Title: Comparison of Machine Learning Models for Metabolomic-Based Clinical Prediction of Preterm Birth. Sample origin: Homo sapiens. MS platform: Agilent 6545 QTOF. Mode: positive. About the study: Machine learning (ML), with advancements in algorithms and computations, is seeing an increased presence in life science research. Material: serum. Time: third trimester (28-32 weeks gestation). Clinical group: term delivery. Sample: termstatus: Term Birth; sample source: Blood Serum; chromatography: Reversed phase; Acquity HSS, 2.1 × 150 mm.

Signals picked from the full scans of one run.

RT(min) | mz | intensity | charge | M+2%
10.66 | 399.250 | 4.9e2 | - | -
10.66 | 99.969 | 4.6e2 | - | -
10.66 | 92.005 | 3.9e2 | - | -
10.68 | 475.807 | 4.1e2 | - | -
10.68 | 100.076 | 3.3e2 | - | -
10.69 | 311.146 | 2.4e2 | - | -
10.69 | 283.224 | 5.2e2 | - | -
10.69 | 319.223 | 3.7e2 | - | -
10.69 | 570.866 | 3.6e2 | - | -
10.70 | 693.474 | 4.2e2 | - | -
10.71 | 567.887 | 3.8e2 | - | -
10.71 | 230.248 | 3.0e2 | - | -
10.72 | 327.250 | 7.6e2 | - | -
10.72 | 415.302 | 3.2e2 | - | -
10.72 | 180.138 | 2.9e2 | - | -
10.73 | 570.365 | 4.6e2 | - | -
10.74 | 68.993 | 3.7e2 | - | -
10.74 | 182.961 | 3.3e2 | - | -
10.76 | 397.197 | 6.2e2 | - | -
10.76 | 371.276 | 8.0e2 | - | -
10.76 | 453.292 | 6.6e2 | - | -
10.76 | 133.930 | 4.0e2 | - | -
10.77 | 450.814 | 4.4e2 | - | -
10.77 | 184.887 | 2.3e2 | - | -
10.77 | 130.159 | 3.0e2 | - | -
10.77 | 90.976 | 2.6e2 | - | -
10.78 | 453.793 | 3.9e2 | - | -
10.79 | 335.124 | 1.1e3 | - | -
10.79 | 414.327 | 3.0e2 | - | -
10.79 | 78.999 | 3.5e2 | - | -
10.80 | 174.956 | 2.7e2 | - | -
10.80 | 138.979 | 2.9e2 | - | -
10.81 | 548.353 | 5.6e2 | - | -
10.81 | 92.006 | 4.3e2 | - | -
10.81 | 382.403 | 2.7e2 | - | -
10.84 | 545.874 | 4.3e2 | - | -
10.84 | 548.854 | 3.5e2 | - | -
10.84 | 180.138 | 3.4e2 | - | -
10.84 | 247.166 | 3.3e2 | - | -
10.84 | 126.965 | 3.1e2 | - | -
10.85 | 64.016 | 3.1e2 | - | -
10.86 | 80.947 | 2.9e2 | - | -
10.87 | 201.976 | 3.1e2 | - | -
10.88 | 139.987 | 3.9e2 | - | -
10.88 | 100.076 | 3.2e2 | - | -
10.90 | 523.861 | 4.4e2 | - | -
10.90 | 402.263 | 3.4e2 | - | -
10.90 | 414.326 | 3.4e2 | - | -
10.90 | 298.346 | 3.2e2 | - | -
10.91 | 649.448 | 2.4e2 | - | -
10.92 | 526.339 | 5.7e2 | - | -
10.92 | 61.007 | 4.0e2 | - | -
10.92 | 349.177 | 3.8e2 | - | -
10.92 | 311.146 | 3.1e2 | - | -
10.92 | 339.157 | 3.0e2 | - | -
10.92 | 431.279 | 4.7e2 | - | -
10.92 | 162.907 | 3.1e2 | - | -
10.93 | 92.006 | 3.3e2 | - | -
10.93 | 280.161 | 3.0e2 | - | -
10.94 | 149.024 | 1.0e3 | - | -
10.94 | 324.216 | 7.5e2 | - | -
10.95 | 279.158 | 9.6e2 | - | -
10.95 | 371.275 | 3.4e2 | - | -
10.96 | 526.840 | 3.5e2 | - | -
10.96 | 81.521 | 2.8e2 | - | -
10.96 | 411.092 | 4.2e2 | - | -
10.97 | 546.486 | 4.8e2 | - | -
10.97 | 162.907 | 3.1e2 | - | -
10.98 | 223.988 | 3.4e2 | - | -
10.98 | 180.138 | 3.0e2 | - | -
10.98 | 174.956 | 3.0e2 | - | -
10.99 | 254.247 | 4.0e2 | - | -
11.00 | 184.887 | 3.0e2 | - | -
11.00 | 319.223 | 3.0e2 | - | -
11.00 | 201.976 | 2.8e2 | - | -
11.02 | 130.159 | 3.3e2 | - | -
11.02 | 223.988 | 3.6e2 | - | -
11.03 | 414.327 | 3.0e2 | - | -
11.03 | 354.263 | 2.7e2 | - | -
11.05 | 224.164 | 4.1e2 | - | -
11.05 | 247.166 | 2.9e2 | - | -
11.06 | 81.521 | 4.2e2 | - | -
11.07 | 504.326 | 5.6e2 | - | -
11.07 | 599.386 | 2.7e2 | - | -
11.08 | 501.848 | 4.1e2 | - | -
11.09 | 327.229 | 3.9e2 | - | -
11.09 | 78.999 | 3.4e2 | - | -
11.09 | 180.138 | 2.7e2 | - | -
11.09 | 340.393 | 6.2e2 | - | -
11.09 | 409.265 | 3.1e2 | - | -
11.09 | 126.965 | 2.8e2 | - | -
11.11 | 327.250 | 5.3e2 | - | -
11.12 | 130.160 | 3.2e2 | - | -
11.12 | 174.956 | 2.7e2 | - | -
11.14 | 284.227 | 4.0e2 | - | -
11.14 | 162.906 | 3.1e2 | - | -
11.15 | 414.326 | 2.9e2 | - | -
11.15 | 100.076 | 2.8e2 | - | -
11.16 | 254.247 | 3.2e2 | - | -
11.16 | 297.202 | 2.6e2 | - | -
